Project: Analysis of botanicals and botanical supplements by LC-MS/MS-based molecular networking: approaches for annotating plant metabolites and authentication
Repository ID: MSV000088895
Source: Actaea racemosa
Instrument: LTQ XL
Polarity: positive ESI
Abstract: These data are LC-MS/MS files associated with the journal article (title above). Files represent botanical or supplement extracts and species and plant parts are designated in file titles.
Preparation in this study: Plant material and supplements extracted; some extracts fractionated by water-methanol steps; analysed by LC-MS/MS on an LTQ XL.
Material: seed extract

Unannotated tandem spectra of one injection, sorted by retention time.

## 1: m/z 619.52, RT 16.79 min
msms <- data.frame(mz = c(602.63, 601.62, 583.50, 575.63, 547.49, 545.62, 529.37, 527.63, 487.52, 469.62, 469.01, 457.33, 451.33, 433.47, 415.58, 413.53, 403.54, 397.47, 395.23, 379.48, 363.28, 335.18, 329.44, 311.37, 293.34, 262.24, 253.44, 183.15),
  intensity = c(8, 100, 22, 12, 12, 8, 14, 20, 42, 54, 8, 13, 42, 33, 41, 15, 17, 22, 12, 31, 14, 14, 12, 20, 22, 7, 10, 9))

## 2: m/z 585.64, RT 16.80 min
msms <- data.frame(mz = c(567.54, 555.64, 549.59, 531.53, 527.54, 525.46, 513.40, 507.43, 477.68, 453.42, 451.48, 435.47, 423.52, 417.40, 407.60, 399.61, 381.55, 363.46, 361.57, 333.33, 321.39, 311.36, 281.53, 267.27, 259.34, 247.32, 235.19, 187.03),
  intensity = c(55, 14, 4, 2, 3, 15, 4, 5, 2, 100, 3, 77, 11, 16, 4, 3, 3, 4, 2, 3, 3, 3, 2, 3, 2, 5, 2, 2))

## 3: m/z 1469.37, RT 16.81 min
msms <- data.frame(mz = c(1425.83, 1424.95, 1411.14, 1410.39, 1409.14, 1391.13, 1349.21, 1292.14, 1130.92, 1126.88, 1110.81, 1089.02, 964.92, 963.63, 942.62, 904.91, 872.51, 869.86, 827.84, 801.58, 790.60, 785.53, 706.82, 703.94, 702.48, 701.73, 686.62, 643.00),
  intensity = c(7, 91, 27, 26, 100, 34, 32, 14, 8, 8, 35, 16, 6, 13, 35, 11, 16, 24, 20, 14, 16, 9, 66, 23, 7, 9, 32, 8))

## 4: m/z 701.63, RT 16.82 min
msms <- data.frame(mz = c(684.56, 683.59, 668.57, 653.61, 644.62, 643.55, 642.74, 641.57, 623.61, 583.58, 569.48),
  intensity = c(2, 62, 5, 2, 2, 21, 4, 100, 12, 5, 10))

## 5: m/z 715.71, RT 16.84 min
msms <- data.frame(mz = c(701.49, 700.56, 698.61, 697.56, 686.56, 685.49, 682.58, 671.62, 667.44, 657.56, 656.58, 655.56, 641.53, 640.55, 639.62, 638.53, 637.53, 627.58, 625.49, 611.48, 607.52, 597.55, 583.60, 523.68),
  intensity = c(4, 31, 3, 28, 2, 11, 9, 1, 2, 1, 10, 100, 2, 2, 1, 2, 15, 4, 7, 2, 2, 2, 2, 1))

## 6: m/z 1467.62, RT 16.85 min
msms <- data.frame(mz = c(1450.11, 1448.99, 1422.94, 1419.26, 1412.61, 1408.29, 1407.11, 1380.02, 1318.98, 1268.72, 1254.47, 1247.08, 1230.88, 1218.18, 1196.20, 1189.08, 1077.38, 1066.99, 919.89, 865.46, 834.72, 788.85, 786.30, 785.36, 719.52, 702.87, 640.61, 497.68),
  intensity = c(15, 18, 100, 24, 16, 51, 25, 12, 17, 70, 30, 11, 31, 13, 13, 31, 13, 21, 14, 12, 17, 14, 10, 20, 22, 15, 19, 11))

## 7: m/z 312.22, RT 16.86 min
msms <- data.frame(mz = c(303.14, 298.03, 296.97, 294.31, 291.42, 289.81, 284.20, 283.31, 281.44, 277.46, 276.53, 269.32, 266.66, 262.19, 257.31, 256.58, 254.28, 239.28, 226.11, 224.63, 223.19, 202.17, 197.08, 189.29, 187.92, 184.11, 131.03, 123.04),
  intensity = c(26, 28, 18, 100, 8, 19, 11, 4, 6, 21, 12, 6, 17, 11, 12, 7, 14, 9, 20, 9, 4, 5, 8, 5, 7, 5, 7, 4))

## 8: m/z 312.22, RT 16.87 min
msms <- data.frame(mz = c(298.06, 294.39, 290.73, 284.09, 270.18, 269.50, 266.05, 263.60, 256.31, 252.35, 235.19, 226.95, 224.28, 218.32, 212.17, 210.02, 201.26, 200.15, 199.17, 198.20, 196.61, 190.13, 186.10, 171.14, 170.13, 157.93, 145.10, 124.02),
  intensity = c(15, 100, 7, 7, 8, 9, 8, 8, 4, 17, 9, 5, 4, 10, 9, 7, 6, 5, 6, 9, 11, 10, 6, 5, 13, 7, 16, 6))

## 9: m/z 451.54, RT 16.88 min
msms <- data.frame(mz = c(433.56, 423.49, 421.60, 415.48, 405.41, 381.46, 379.26, 377.35, 375.48, 363.41, 361.51, 337.37, 325.28, 321.35, 319.50, 309.36, 295.20, 293.34, 291.38, 289.33, 279.43, 265.42, 247.07, 235.35, 225.15, 211.11, 207.16, 185.08),
  intensity = c(100, 8, 17, 15, 7, 6, 8, 6, 6, 5, 8, 7, 5, 7, 6, 7, 5, 6, 8, 6, 6, 5, 6, 6, 5, 8, 6, 8))

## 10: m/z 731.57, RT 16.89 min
msms <- data.frame(mz = c(713.61, 712.76, 687.71, 686.56, 671.56, 670.74, 669.56, 653.45, 635.54, 627.69, 626.61, 617.56, 615.48, 599.57, 513.48, 495.53, 453.46, 451.43, 435.41, 433.46, 417.48, 399.35, 381.45, 379.30, 363.44, 311.28, 253.30, 219.15),
  intensity = c(24, 16, 18, 5, 97, 19, 4, 49, 3, 8, 2, 6, 2, 3, 5, 6, 100, 3, 55, 2, 19, 20, 6, 2, 2, 2, 3, 3))

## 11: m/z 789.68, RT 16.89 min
msms <- data.frame(mz = c(771.67, 753.64, 745.70, 744.62, 729.66, 727.66, 711.66, 703.71, 685.70, 684.90, 667.65, 571.64, 570.60, 569.58, 553.58, 535.62),
  intensity = c(52, 1, 100, 12, 2, 35, 2, 3, 7, 2, 10, 4, 3, 1, 6, 4))

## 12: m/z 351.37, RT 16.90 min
msms <- data.frame(mz = c(351.11, 336.47, 334.11, 333.32, 331.25, 327.80, 323.34, 315.29, 309.23, 307.44, 304.15, 291.04, 281.18, 277.26, 276.33, 265.85, 253.36, 241.05, 235.12, 225.07, 209.26, 198.88, 195.31, 184.95, 183.08, 181.19, 156.91, 136.93),
  intensity = c(2, 3, 2, 100, 3, 1, 4, 5, 12, 3, 4, 3, 39, 2, 1, 1, 9, 3, 21, 2, 2, 2, 4, 2, 1, 2, 2, 1))

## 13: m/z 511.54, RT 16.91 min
msms <- data.frame(mz = c(511.61, 493.61, 481.65, 480.47, 475.26, 469.18, 467.72, 453.67, 451.44, 441.44, 436.99, 433.50, 423.50, 421.43, 415.41, 406.68, 405.51, 397.39, 393.54, 379.31, 361.48, 359.50, 335.55, 311.42, 309.42, 267.30, 218.96, 184.92),
  intensity = c(4, 31, 10, 7, 8, 9, 4, 8, 100, 6, 6, 44, 7, 8, 6, 4, 4, 6, 4, 13, 4, 4, 7, 6, 4, 5, 5, 3))

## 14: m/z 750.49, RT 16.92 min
msms <- data.frame(mz = c(732.63, 731.90, 714.43, 706.72, 705.50, 690.65, 689.82, 672.56, 671.67, 654.58, 653.50, 646.79, 618.60, 617.70, 490.43, 454.53, 453.52, 436.47, 435.62, 418.52, 417.43, 400.42, 399.47, 382.45, 367.39, 312.43, 254.29, 253.24),
  intensity = c(60, 15, 5, 27, 7, 75, 19, 100, 18, 69, 7, 7, 12, 7, 7, 37, 15, 56, 27, 26, 13, 7, 7, 9, 6, 5, 5, 6))

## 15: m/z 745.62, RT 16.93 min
msms <- data.frame(mz = c(727.58, 709.61, 703.68, 701.65, 700.86, 685.70, 684.57, 683.55, 667.60, 665.60, 659.73, 655.56, 641.61, 623.57, 613.59, 611.62, 527.57, 526.58, 509.60, 491.50),
  intensity = c(100, 2, 1, 43, 6, 11, 3, 20, 2, 1, 2, 1, 12, 8, 2, 1, 6, 1, 8, 3))

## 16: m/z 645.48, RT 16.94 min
msms <- data.frame(mz = c(627.57, 626.53, 601.65, 585.48, 567.57, 531.54, 513.54, 495.38, 477.49, 453.62, 452.95, 435.49, 425.49, 417.49, 407.48, 399.50, 389.37, 381.23, 379.53, 361.34, 337.45, 321.42, 309.42, 277.37, 259.34, 257.17, 241.31, 239.31),
  intensity = c(9, 3, 2, 100, 6, 6, 2, 25, 12, 11, 4, 55, 3, 32, 2, 7, 2, 2, 4, 4, 2, 1, 2, 2, 2, 2, 2, 2))

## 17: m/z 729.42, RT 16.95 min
msms <- data.frame(mz = c(711.56, 710.91, 685.57, 684.67, 669.58, 667.51, 651.56, 625.48, 615.62, 607.61, 511.67, 511.04, 493.51, 451.50, 433.48, 415.51, 397.44, 379.45, 309.36),
  intensity = c(5, 2, 22, 5, 100, 1, 29, 17, 4, 4, 3, 1, 2, 22, 15, 5, 3, 1, 1))

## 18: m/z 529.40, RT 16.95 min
msms <- data.frame(mz = c(511.51, 499.72, 493.31, 485.80, 475.65, 471.59, 469.56, 451.46, 441.37, 433.43, 423.44, 415.38, 405.55, 397.48, 391.34, 381.47, 379.34, 377.54, 361.38, 343.40, 335.57, 327.42, 325.25, 303.30, 289.29, 285.14, 267.35, 259.37),
  intensity = c(100, 2, 12, 2, 2, 2, 36, 78, 2, 25, 2, 12, 2, 17, 2, 2, 10, 5, 2, 2, 4, 2, 2, 2, 2, 2, 2, 2))

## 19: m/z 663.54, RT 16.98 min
msms <- data.frame(mz = c(645.64, 603.49, 585.44, 567.54, 549.53, 531.54, 513.53, 512.84, 495.53, 471.45, 470.38, 453.52, 452.80, 451.54, 435.57, 434.93, 433.58, 417.53, 416.91, 399.47, 395.52, 381.38, 379.43, 363.40, 289.42, 271.26, 269.26, 253.25),
  intensity = c(32, 100, 73, 18, 11, 6, 4, 5, 5, 3, 3, 30, 10, 3, 35, 7, 3, 22, 3, 8, 4, 6, 4, 4, 4, 6, 3, 4))

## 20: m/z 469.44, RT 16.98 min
msms <- data.frame(mz = c(451.42, 433.45, 423.59, 415.42, 411.61, 409.47, 405.50, 397.41, 395.48, 393.48, 381.40, 379.27, 377.57, 367.44, 363.51, 361.38, 343.34, 339.46, 337.33, 335.40, 311.32, 309.19, 293.30, 273.33, 259.23, 255.24, 253.19, 211.09),
  intensity = c(100, 27, 2, 5, 3, 1, 2, 14, 3, 3, 5, 10, 3, 1, 3, 3, 1, 2, 1, 1, 3, 1, 1, 2, 3, 2, 1, 2))

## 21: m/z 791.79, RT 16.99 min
msms <- data.frame(mz = c(773.56, 755.67, 747.57, 745.71, 731.68, 729.62, 727.71, 719.68, 711.76, 705.63, 687.66, 686.86, 669.65, 668.71, 573.60, 555.66, 553.61, 537.71),
  intensity = c(47, 2, 100, 4, 1, 35, 2, 5, 1, 2, 8, 1, 6, 1, 2, 3, 1, 2))

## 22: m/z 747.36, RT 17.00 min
msms <- data.frame(mz = c(729.56, 728.63, 703.68, 702.62, 687.59, 686.83, 685.61, 684.48, 669.53, 668.92, 651.62, 643.60, 642.57, 633.51, 615.65, 529.58, 528.67, 511.44, 510.48, 493.46, 469.46, 451.50, 433.47, 415.40, 397.52, 379.46, 375.40, 219.10),
  intensity = c(63, 48, 46, 35, 100, 38, 8, 7, 86, 16, 10, 7, 8, 15, 6, 9, 6, 11, 4, 8, 16, 38, 38, 17, 14, 7, 5, 5))

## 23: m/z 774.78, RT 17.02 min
msms <- data.frame(mz = c(765.19, 756.63, 730.59, 716.76, 714.67, 712.61, 696.80, 687.38, 685.84, 678.61, 670.48, 657.54, 642.69, 556.63, 513.59, 495.44, 477.56, 453.55, 435.51, 417.60, 407.59, 399.52, 381.45, 363.41, 337.16, 285.32, 262.18, 244.07),
  intensity = c(3, 100, 28, 4, 26, 5, 4, 3, 3, 3, 5, 4, 5, 3, 8, 13, 5, 30, 41, 8, 3, 5, 9, 4, 4, 3, 44, 31))

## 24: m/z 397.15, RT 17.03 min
msms <- data.frame(mz = c(379.33, 361.46, 353.48, 351.54, 343.48, 323.43, 315.18, 300.74, 281.21, 273.25, 271.38, 267.19, 255.28, 253.44, 251.19, 243.26, 241.32, 239.15, 237.33, 215.22, 213.20, 201.20, 199.30, 189.18, 187.18, 175.09, 171.14, 145.10),
  intensity = c(100, 24, 16, 6, 4, 8, 5, 4, 5, 4, 10, 4, 9, 6, 4, 6, 5, 7, 5, 4, 5, 9, 6, 4, 4, 7, 8, 4))

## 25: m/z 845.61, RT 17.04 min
msms <- data.frame(mz = c(827.69, 826.83, 801.70, 786.56, 785.58, 741.69, 709.60, 683.56, 650.55, 649.51, 631.60, 623.61, 365.31, 347.25),
  intensity = c(7, 6, 2, 6, 100, 1, 18, 9, 2, 46, 3, 3, 7, 19))

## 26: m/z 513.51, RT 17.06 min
msms <- data.frame(mz = c(513.78, 495.48, 483.36, 482.49, 480.73, 478.57, 477.43, 469.49, 453.53, 452.00, 451.12, 435.61, 433.55, 429.49, 417.37, 415.58, 409.58, 389.58, 377.15, 363.42, 337.32, 319.33, 258.12, 257.29, 256.32, 236.44, 217.10, 194.11),
  intensity = c(22, 100, 10, 9, 22, 32, 13, 18, 91, 15, 23, 13, 20, 8, 16, 15, 10, 10, 11, 10, 8, 12, 8, 27, 18, 23, 12, 8))

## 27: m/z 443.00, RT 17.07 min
msms <- data.frame(mz = c(442.98, 431.32, 425.15, 424.54, 407.76, 401.21, 399.07, 394.50, 387.99, 387.04, 383.54, 382.20, 369.86, 368.94, 367.87, 357.52, 340.15, 305.23, 288.21, 270.76, 268.26, 236.44, 225.06, 192.20, 166.99),
  intensity = c(4, 9, 15, 8, 15, 3, 5, 16, 3, 2, 2, 4, 73, 100, 7, 8, 5, 4, 8, 7, 2, 11, 8, 2, 2))

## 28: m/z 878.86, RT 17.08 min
msms <- data.frame(mz = c(860.65, 842.65, 835.77, 834.73, 833.83, 818.72, 816.72, 800.66, 798.69, 792.66, 789.72, 782.54, 774.68, 773.75, 746.59, 728.48, 716.76, 660.69, 659.81, 642.67, 513.56, 495.49, 453.39, 435.50, 417.61, 348.32, 330.23, 304.10),
  intensity = c(84, 12, 4, 100, 5, 5, 8, 2, 2, 8, 1, 3, 7, 1, 2, 1, 2, 75, 24, 3, 4, 9, 2, 13, 1, 9, 3, 3))

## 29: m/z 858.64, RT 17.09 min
msms <- data.frame(mz = c(840.76, 839.82, 822.64, 814.65, 800.75, 798.71, 797.78, 796.69, 780.76, 772.70, 762.77, 754.81, 744.45, 736.59, 726.63, 511.52, 493.49, 469.55, 451.56, 433.42, 427.49, 415.47, 361.47, 348.24, 330.34, 329.67, 304.20, 286.16),
  intensity = c(26, 3, 3, 100, 2, 16, 4, 12, 4, 7, 3, 10, 2, 4, 5, 5, 4, 2, 5, 9, 7, 4, 3, 18, 7, 2, 50, 11))

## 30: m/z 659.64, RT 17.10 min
msms <- data.frame(mz = c(659.56, 641.62, 623.46, 601.57, 599.61, 587.50, 583.57, 581.54, 563.61, 545.54, 543.45, 527.59, 509.41, 497.63, 493.57, 491.47, 475.45, 473.47, 467.51, 449.43, 433.52, 431.49, 430.32, 413.42, 395.49, 377.31, 375.41, 357.39),
  intensity = c(3, 71, 100, 4, 53, 3, 3, 12, 8, 4, 3, 6, 12, 2, 18, 28, 2, 4, 12, 20, 4, 15, 14, 8, 4, 2, 2, 2))

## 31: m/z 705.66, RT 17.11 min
msms <- data.frame(mz = c(687.65, 685.65, 669.46, 661.63, 647.62, 646.48, 645.49, 643.59, 633.50, 627.61, 626.56, 615.61, 587.53, 573.66, 572.64, 555.64, 543.78, 525.43, 487.67, 469.53, 451.30, 433.52, 415.44, 397.41, 381.49, 379.37, 373.32, 355.44),
  intensity = c(100, 2, 3, 3, 8, 3, 56, 3, 2, 11, 1, 2, 3, 12, 4, 2, 1, 1, 2, 5, 4, 3, 4, 2, 1, 3, 1, 2))

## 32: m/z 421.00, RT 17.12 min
msms <- data.frame(mz = c(406.48, 403.39, 402.35, 399.15, 391.02, 385.10, 382.00, 378.23, 377.32, 375.61, 368.91, 364.59, 363.75, 347.33, 342.39, 335.43, 321.29, 319.47, 311.57, 295.17, 293.10, 291.17, 281.29, 267.20, 253.31, 225.12, 201.19, 191.40),
  intensity = c(3, 21, 4, 3, 100, 2, 5, 5, 4, 3, 5, 2, 11, 4, 2, 2, 5, 3, 3, 3, 3, 3, 3, 2, 3, 3, 2, 3))

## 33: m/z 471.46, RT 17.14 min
msms <- data.frame(mz = c(453.48, 441.07, 435.52, 425.44, 417.57, 413.42, 407.51, 399.43, 397.48, 395.35, 383.43, 381.35, 377.36, 367.44, 365.38, 363.46, 361.29, 359.62, 355.46, 347.44, 339.26, 337.40, 335.32, 319.41, 307.35, 285.17, 257.26, 241.37),
  intensity = c(100, 4, 36, 3, 7, 4, 2, 40, 2, 12, 3, 35, 6, 4, 3, 4, 2, 2, 3, 2, 2, 2, 2, 2, 2, 3, 6, 2))

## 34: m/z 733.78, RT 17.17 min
msms <- data.frame(mz = c(716.57, 715.60, 689.64, 675.60, 674.74, 673.58, 672.80, 671.54, 655.54, 629.62, 619.63, 615.44, 601.64, 553.56, 515.56, 497.52, 496.61, 493.48, 455.55, 454.50, 453.48, 437.56, 436.41, 435.47, 419.51, 418.57, 417.48, 401.50),
  intensity = c(3, 100, 15, 10, 7, 62, 4, 2, 14, 13, 2, 2, 3, 2, 4, 4, 2, 3, 11, 8, 6, 9, 6, 4, 3, 3, 3, 2))

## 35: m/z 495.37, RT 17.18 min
msms <- data.frame(mz = c(477.50, 453.58, 437.57, 435.43, 417.54, 407.56, 399.55, 381.43, 379.38, 365.39, 363.35, 361.53, 353.52, 351.38, 345.52, 339.40, 337.36, 335.31, 333.37, 321.44, 319.31, 311.38, 309.22, 307.41, 293.36, 267.31, 239.25, 177.04),
  intensity = c(16, 2, 3, 100, 43, 2, 4, 7, 3, 2, 10, 3, 2, 4, 2, 2, 2, 2, 2, 4, 3, 2, 4, 2, 2, 2, 3, 2))

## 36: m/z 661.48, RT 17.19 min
msms <- data.frame(mz = c(661.68, 643.56, 631.49, 625.62, 603.68, 602.62, 601.51, 583.44, 571.55, 547.43, 545.47, 544.43, 543.70, 529.56, 528.89, 527.53, 511.54, 510.62, 509.56, 499.50, 493.60, 469.47, 451.49, 433.49, 415.56, 397.45, 395.33, 379.44),
  intensity = c(24, 100, 4, 4, 8, 44, 36, 25, 7, 10, 49, 25, 8, 19, 4, 3, 15, 5, 4, 3, 4, 7, 33, 16, 6, 16, 7, 7))

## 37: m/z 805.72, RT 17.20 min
msms <- data.frame(mz = c(789.78, 787.64, 786.95, 769.59, 761.64, 760.90, 759.92, 745.68, 743.66, 727.72, 725.61, 719.63, 715.77, 701.69, 700.87, 683.67, 643.55, 625.73, 587.56, 569.60, 568.90, 551.61),
  intensity = c(1, 94, 9, 6, 100, 12, 1, 5, 65, 1, 5, 2, 4, 6, 1, 3, 3, 1, 5, 4, 1, 2))

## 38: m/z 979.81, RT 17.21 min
msms <- data.frame(mz = c(979.73, 961.68, 951.79, 943.70, 935.86, 921.81, 919.77, 893.78, 859.69, 818.68, 817.72, 528.37, 527.36, 525.26, 509.32, 468.33, 467.34, 438.36, 437.30, 408.27, 407.19, 365.28, 347.33, 305.24),
  intensity = c(45, 5, 2, 1, 2, 2, 2, 2, 1, 17, 66, 9, 100, 1, 5, 5, 54, 3, 33, 3, 42, 9, 3, 3))

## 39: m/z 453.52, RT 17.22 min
msms <- data.frame(mz = c(435.43, 425.52, 423.64, 417.48, 407.50, 383.50, 381.27, 375.55, 363.31, 352.47, 351.40, 345.47, 339.35, 337.49, 315.49, 297.32, 254.30, 247.19, 239.20, 238.16, 237.48, 227.44, 223.14, 211.03, 201.29, 195.22, 189.22, 183.02),
  intensity = c(100, 24, 6, 19, 8, 16, 8, 7, 5, 4, 9, 5, 5, 18, 4, 7, 6, 6, 4, 10, 9, 4, 4, 8, 5, 7, 5, 4))

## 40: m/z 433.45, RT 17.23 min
msms <- data.frame(mz = c(415.41, 405.45, 397.50, 391.33, 387.45, 377.32, 375.36, 363.36, 361.36, 359.42, 349.25, 347.33, 345.43, 343.31, 335.33, 331.25, 321.39, 319.37, 317.38, 309.31, 307.39, 291.30, 289.15, 277.24, 265.28, 251.24, 237.16, 235.28),
  intensity = c(100, 12, 12, 8, 10, 19, 6, 16, 15, 12, 5, 7, 10, 7, 14, 12, 6, 8, 9, 5, 9, 11, 6, 7, 10, 7, 10, 6))

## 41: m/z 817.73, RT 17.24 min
msms <- data.frame(mz = c(817.71, 799.67, 798.88, 789.65, 787.74, 785.63, 773.69, 759.68, 757.74, 756.73, 748.69, 747.62, 731.68, 713.66, 656.70, 655.63, 621.50, 565.54, 536.54, 535.56, 493.54, 476.52, 475.44, 366.29, 365.24, 305.16, 304.50, 275.05),
  intensity = c(39, 8, 4, 6, 6, 3, 13, 6, 12, 11, 4, 17, 12, 8, 8, 44, 3, 6, 3, 16, 7, 7, 44, 7, 100, 30, 4, 6))

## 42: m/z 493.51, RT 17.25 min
msms <- data.frame(mz = c(475.48, 451.46, 435.52, 433.49, 415.41, 405.57, 397.49, 387.35, 379.29, 377.44, 375.19, 363.43, 361.46, 359.43, 349.51, 343.48, 335.39, 319.13, 317.38, 307.26, 293.33, 289.51, 267.36, 265.29, 249.19, 235.20, 213.09, 199.17),
  intensity = c(20, 10, 3, 100, 31, 5, 3, 3, 14, 4, 2, 2, 7, 3, 5, 4, 4, 3, 2, 4, 4, 3, 4, 6, 2, 2, 2, 2))

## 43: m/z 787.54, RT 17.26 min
msms <- data.frame(mz = c(769.64, 743.65, 727.67, 725.61, 701.66, 683.65, 665.59, 625.70, 623.59, 569.63, 551.56, 509.60, 491.58),
  intensity = c(2, 100, 10, 1, 6, 45, 2, 2, 5, 54, 2, 6, 1))

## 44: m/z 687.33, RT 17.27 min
msms <- data.frame(mz = c(669.57, 668.69, 657.65, 656.50, 651.69, 643.56, 629.70, 627.62, 626.61, 625.79, 615.57, 597.46, 571.47, 555.61, 525.59, 507.44, 469.43, 468.57, 451.52, 450.85, 449.42, 433.48, 432.50, 415.38, 397.50, 381.49, 379.42, 219.07),
  intensity = c(43, 12, 4, 4, 8, 100, 7, 24, 25, 8, 6, 3, 4, 3, 8, 4, 14, 4, 44, 15, 3, 34, 4, 10, 7, 4, 4, 4))

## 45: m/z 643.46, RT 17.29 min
msms <- data.frame(mz = c(625.54, 599.60, 583.52, 571.57, 565.53, 529.42, 511.62, 493.40, 491.49, 475.53, 451.47, 433.46, 415.34, 405.50, 397.44, 395.44, 391.48, 379.45, 377.33, 359.42, 335.38, 331.41, 317.15, 307.34, 277.34, 275.37, 259.33, 257.08),
  intensity = c(86, 2, 100, 4, 17, 4, 8, 21, 2, 17, 32, 30, 18, 2, 5, 3, 1, 2, 4, 4, 2, 2, 2, 1, 2, 2, 2, 3))

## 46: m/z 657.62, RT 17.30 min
msms <- data.frame(mz = c(657.66, 643.60, 642.58, 640.62, 639.57, 628.71, 627.53, 621.63, 613.53, 609.59, 599.53, 597.52, 585.46, 581.58, 571.58, 567.61, 553.60, 542.52, 541.45, 526.59, 525.53, 523.41, 507.52, 493.50, 489.52, 477.34, 409.41, 383.42),
  intensity = c(14, 3, 27, 11, 71, 3, 25, 2, 7, 1, 13, 2, 4, 10, 3, 1, 13, 17, 100, 2, 10, 12, 7, 4, 3, 1, 2, 4))

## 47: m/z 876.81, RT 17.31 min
msms <- data.frame(mz = c(858.60, 840.57, 832.52, 818.65, 816.60, 814.68, 798.76, 796.73, 790.63, 788.69, 787.72, 772.68, 771.97, 754.69, 736.81, 728.67, 727.73, 712.68, 668.78, 658.60, 493.46, 451.60, 433.46, 415.39, 348.21, 330.24, 304.13, 286.11),
  intensity = c(100, 11, 46, 2, 8, 17, 4, 8, 4, 10, 2, 16, 5, 3, 2, 11, 2, 2, 2, 5, 4, 2, 3, 2, 5, 3, 6, 3))

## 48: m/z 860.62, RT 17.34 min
msms <- data.frame(mz = c(842.64, 841.65, 816.71, 815.68, 800.65, 799.62, 798.74, 797.60, 782.61, 774.74, 756.64, 755.76, 738.69, 728.60, 513.58, 495.57, 453.61, 435.47, 417.48, 399.48, 381.44, 365.39, 363.50, 348.24, 347.61, 330.12, 304.18, 286.21),
  intensity = c(30, 20, 100, 30, 29, 14, 12, 8, 5, 12, 7, 5, 5, 9, 7, 9, 23, 47, 12, 4, 13, 5, 6, 50, 4, 16, 61, 11))

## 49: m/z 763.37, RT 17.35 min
msms <- data.frame(mz = c(745.62, 744.58, 730.34, 719.75, 718.79, 717.41, 705.55, 704.66, 703.56, 702.65, 701.72, 700.62, 684.53, 644.51, 544.53, 517.48, 499.38, 481.39, 463.49, 439.42, 421.51, 403.32, 385.50, 383.42, 367.37, 365.45, 349.39, 255.30),
  intensity = c(87, 100, 7, 37, 39, 15, 7, 18, 27, 43, 20, 8, 10, 9, 8, 8, 41, 54, 30, 27, 40, 19, 18, 8, 10, 7, 7, 11))

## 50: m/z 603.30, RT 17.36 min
msms <- data.frame(mz = c(586.10, 585.40, 567.49, 549.57, 543.58, 531.52, 525.49, 471.57, 453.40, 452.57, 441.47, 435.49, 434.41, 425.58, 423.60, 417.60, 411.48, 405.63, 399.52, 393.38, 383.48, 381.47, 375.45, 365.50, 363.43, 327.41, 255.24, 201.22),
  intensity = c(6, 100, 11, 6, 27, 12, 7, 11, 31, 6, 12, 24, 5, 4, 22, 8, 6, 6, 15, 6, 8, 10, 5, 9, 5, 5, 6, 5))

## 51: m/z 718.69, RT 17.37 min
msms <- data.frame(mz = c(701.72, 700.60, 687.69, 686.68, 685.65, 674.63, 661.63, 660.60, 659.65, 658.62, 657.73, 656.60, 642.58, 641.48, 640.63, 626.70, 587.54, 586.50, 556.60),
  intensity = c(26, 100, 4, 6, 2, 6, 6, 5, 5, 87, 7, 1, 1, 2, 5, 4, 3, 4, 1))
